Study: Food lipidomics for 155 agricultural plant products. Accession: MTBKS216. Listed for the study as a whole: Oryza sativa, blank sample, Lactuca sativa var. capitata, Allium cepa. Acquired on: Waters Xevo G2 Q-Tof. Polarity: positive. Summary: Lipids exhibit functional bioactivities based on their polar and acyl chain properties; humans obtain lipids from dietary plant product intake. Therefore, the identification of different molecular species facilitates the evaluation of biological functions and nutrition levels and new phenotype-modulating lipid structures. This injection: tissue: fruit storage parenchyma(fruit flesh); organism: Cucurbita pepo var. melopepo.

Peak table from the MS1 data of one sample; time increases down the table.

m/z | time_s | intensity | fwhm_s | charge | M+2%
420.319 | 430 | 1.5e3 | 3 | - | -
1008.842 | 430 | 1.1e3 | 3 | - | -
674.588 | 430 | 5.6e2 | 3 | - | -
1044.992 | 430 | 5.0e2 | 13 | - | -
267.147 | 431 | 1.1e3 | 13 | - | -
881.662 | 431 | 7.3e2 | 3 | - | -
713.492 | 431 | 6.5e2 | 2 | - | -
217.107 | 431 | 6.0e2 | 4 | - | -
312.365 | 431 | 5.5e2 | 32 | - | -
879.721 | 431 | 1.3e3 | 3 | - | -
167.036 | 431 | 6.3e2 | 5 | - | -
477.367 | 431 | 6.1e2 | 4 | - | -
695.451 | 431 | 5.7e2 | 2 | - | -
371.323 | 431 | 5.2e2 | 3 | - | -
710.489 | 431 | 5.1e2 | 4 | - | -
736.652 | 431 | 4.5e2 | 4 | - | -
890.710 | 432 | 1.4e3 | 3 | - | -
691.512 | 432 | 1.2e3 | 3 | - | -
399.345 | 432 | 1.2e3 | 5 | - | -
117.092 | 432 | 1.1e3 | 3 | - | -
992.791 | 432 | 9.1e2 | 5 | 1 | -
724.663 | 432 | 7.5e2 | 4 | - | -
449.337 | 432 | 6.8e2 | 3 | - | -
671.461 | 432 | 6.4e2 | 3 | - | -
111.094 | 432 | 4.9e2 | 13 | - | -
875.757 | 432 | 7.7e2 | 2 | - | -
235.174 | 432 | 6.0e2 | 3 | - | -
1066.785 | 432 | 5.6e2 | 3 | - | -
241.705 | 432 | 5.0e2 | 11 | - | -
711.480 | 432 | 4.9e2 | 6 | - | -
917.724 | 433 | 1.3e3 | 6 | - | -
943.740 | 433 | 8.8e2 | 4 | 1 | -
420.323 | 433 | 1.3e3 | 4 | - | -
897.625 | 433 | 7.0e2 | 3 | - | -
151.101 | 433 | 6.7e2 | 18 | - | -
713.637 | 433 | 5.1e2 | 6 | - | -
892.709 | 433 | 1.7e3 | 5 | - | -
716.524 | 433 | 1.3e3 | 3 | - | -
850.286 | 433 | 1.0e3 | 4 | - | -
717.516 | 433 | 9.1e2 | 4 | - | -
